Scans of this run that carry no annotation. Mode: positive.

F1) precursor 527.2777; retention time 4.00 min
m/e RelativeIntensity
72.0803 49
119.0491 2
120.0809 4
136.0756 100
166.0858 6
171.1488 18
199.1433 2
235.1454 3

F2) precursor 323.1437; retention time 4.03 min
m/e RelativeIntensity
56.0494 3
69.0712 2
112.1097 4
149.0968 3
178.1011 3
187.0408 4
193.0488 5
201.0535 3
209.0458 3
219.0616 3
259.1313 7
269.1208 8
287.1272 100
305.1381 71

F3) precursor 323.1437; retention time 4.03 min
m/e RelativeIntensity
95.0844 4
109.1005 4
175.0395 12
187.0400 4
189.0553 6
193.0505 5
203.0333 4
217.0475 3
227.0704 3
259.1326 4
269.1168 15
277.1428 3
287.1269 100
305.1363 4

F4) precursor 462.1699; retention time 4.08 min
m/e RelativeIntensity
171.0916 4
172.0873 3
187.0832 5
199.0868 93
228.0760 37
246.0905 3
262.8376 3
419.0902 5
422.0658 4
426.1548 100
427.1586 6
444.1652 52
452.7655 7
462.1704 5

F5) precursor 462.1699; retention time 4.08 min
m/e RelativeIntensity
67.0530 3
95.0842 3
171.0918 11
187.0883 3
199.0869 100
200.0896 5
228.0756 21
229.0782 3
246.0858 2
426.1564 8

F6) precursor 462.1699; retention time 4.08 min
m/e RelativeIntensity
142.0143 2
144.0806 4
171.0915 100
188.0861 3
199.0863 25
200.0829 6
228.0752 18
240.0791 4

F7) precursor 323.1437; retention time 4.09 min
m/e RelativeIntensity
95.0869 4
107.0487 3
113.0964 3
175.0399 2
191.0369 3
207.0665 4
217.0516 2
259.1302 6
261.1486 2
269.1166 19
287.1278 82
305.1369 67
306.1423 2
323.1485 100

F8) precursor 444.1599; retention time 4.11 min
m/e RelativeIntensity
171.0938 4
187.0861 3
199.0860 95
228.0770 26
240.0771 3
426.1560 100
427.1636 2
444.1648 43

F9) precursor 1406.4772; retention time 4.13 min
m/e RelativeIntensity
484.1572 5
945.3288 100
946.3302 12
1406.4950 21

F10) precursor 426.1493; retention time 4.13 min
m/e RelativeIntensity
144.0801 3
171.0902 10
187.0841 4
199.0863 100
228.0754 54
240.0768 3
261.1593 4
292.0785 3
426.1551 61

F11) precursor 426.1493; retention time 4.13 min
m/e RelativeIntensity
144.0633 2
171.0914 22
199.0871 100
200.0845 3
228.0762 27
240.0735 3

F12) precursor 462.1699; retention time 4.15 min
m/e RelativeIntensity
144.0802 4
154.0648 3
171.0920 100
199.0866 27
228.0761 12

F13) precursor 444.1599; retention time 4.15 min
m/e RelativeIntensity
144.0798 3
171.0912 7
187.0881 3
199.0864 100
200.0900 4
228.0762 29
240.0770 3
246.0862 2
426.1552 75
427.1585 3
444.1648 34

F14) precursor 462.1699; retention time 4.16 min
m/e RelativeIntensity
187.0853 3
199.0868 81
228.0766 22
426.1563 100
427.1592 2
444.1670 24

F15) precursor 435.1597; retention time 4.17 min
m/e RelativeIntensity
147.0562 9
186.2227 8
205.0590 2
213.1004 2
227.1158 5
243.1113 5
271.1081 100
272.1122 4
332.1002 6
399.1475 4
417.1552 69
418.1628 3

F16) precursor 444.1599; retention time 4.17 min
m/e RelativeIntensity
171.0932 9
187.0875 10
199.0300 3
199.0858 100
200.0914 4
228.0777 36
242.0893 2
321.3295 3
330.1241 4
355.1214 2
426.1551 88
427.1501 5
444.1663 35

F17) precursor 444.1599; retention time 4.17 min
m/e RelativeIntensity
118.0640 2
132.0431 6
144.0796 4
154.0639 5
156.0811 3
169.0787 10
171.0909 100
199.0867 20
228.0757 11
234.0996 4
254.0371 2

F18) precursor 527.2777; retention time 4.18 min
m/e RelativeIntensity
72.0808 29
120.0810 10
171.1481 3
182.0805 10
199.1425 4
219.1493 58
247.1439 100
248.1449 5
281.1492 64
282.1539 2
301.1896 3
346.2107 20

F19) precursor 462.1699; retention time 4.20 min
m/e RelativeIntensity
187.0861 3
199.0869 94
228.0762 27
426.1556 100
427.1584 4
444.1660 33
462.1758 6

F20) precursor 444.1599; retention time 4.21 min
m/e RelativeIntensity
85.0413 6
97.0261 9
183.0267 8
187.0839 13
199.0880 75
200.0892 23
228.0758 21
240.0713 7
290.2560 7
400.1127 9
426.1552 100
427.1645 7
434.6712 8
444.1649 36

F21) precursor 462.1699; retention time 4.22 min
m/e RelativeIntensity
187.0851 9
199.0862 91
213.1032 2
228.0770 26
426.1555 100
426.2654 2
427.1576 5
444.1663 36
462.1719 4

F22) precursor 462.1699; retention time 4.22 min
m/e RelativeIntensity
130.0640 2
144.0811 4
171.0920 100
172.0947 2
185.1082 7
199.0871 25
213.1017 2
228.0761 11
240.0765 3

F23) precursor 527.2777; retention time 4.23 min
m/e RelativeIntensity
72.0793 2
199.1423 5
219.1494 2
247.1429 15
263.1351 12
265.1542 20
266.1549 4
281.1497 18
301.1859 3
346.2101 11
347.2134 2
410.2080 7
509.2685 2
527.2852 100

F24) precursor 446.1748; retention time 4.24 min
m/e RelativeIntensity
199.0876 21
230.0932 22
231.0963 2
410.1579 5
428.1704 100
429.1686 4

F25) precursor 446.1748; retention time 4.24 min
m/e RelativeIntensity
171.0911 14
199.0859 100
200.0867 3
214.1033 3
230.0930 42
242.0922 3
357.1343 3
382.1646 4
410.1581 8
428.1711 14

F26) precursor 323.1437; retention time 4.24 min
m/e RelativeIntensity
81.0699 11
95.0874 5
111.0803 3
141.0511 5
175.0401 4
193.0489 2
251.0327 6
269.1171 26
287.1271 100
303.1172 2
305.1387 70
317.1365 4

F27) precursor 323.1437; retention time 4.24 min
m/e RelativeIntensity
69.0686 5
95.0842 7
107.0487 5
136.9204 4
166.0855 5
175.0395 11
176.0934 5
189.0552 7
201.1272 10
203.0335 7
269.1175 20
287.1273 100
305.1363 6
323.1432 7

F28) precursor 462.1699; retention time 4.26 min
m/e RelativeIntensity
171.0897 5
185.1082 2
199.0866 100
213.1030 2
228.0768 28
328.1563 2
426.1551 86
427.1577 5
444.1656 31
444.2108 3
445.1604 2

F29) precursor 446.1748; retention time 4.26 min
m/e RelativeIntensity
171.0935 2
187.2253 3
191.9317 3
199.0869 17
230.0928 18
345.1361 2
410.1580 3
428.1711 100
429.1684 3

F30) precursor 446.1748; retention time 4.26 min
m/e RelativeIntensity
166.0855 2
171.0906 21
199.0540 2
199.0867 100
230.0930 60
382.1641 4
385.1159 2
400.1756 2
410.1628 4
428.1707 11

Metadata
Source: Penicillium atrosanguineum
Acquired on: 6545 Q-TOF LC/MS
Preparation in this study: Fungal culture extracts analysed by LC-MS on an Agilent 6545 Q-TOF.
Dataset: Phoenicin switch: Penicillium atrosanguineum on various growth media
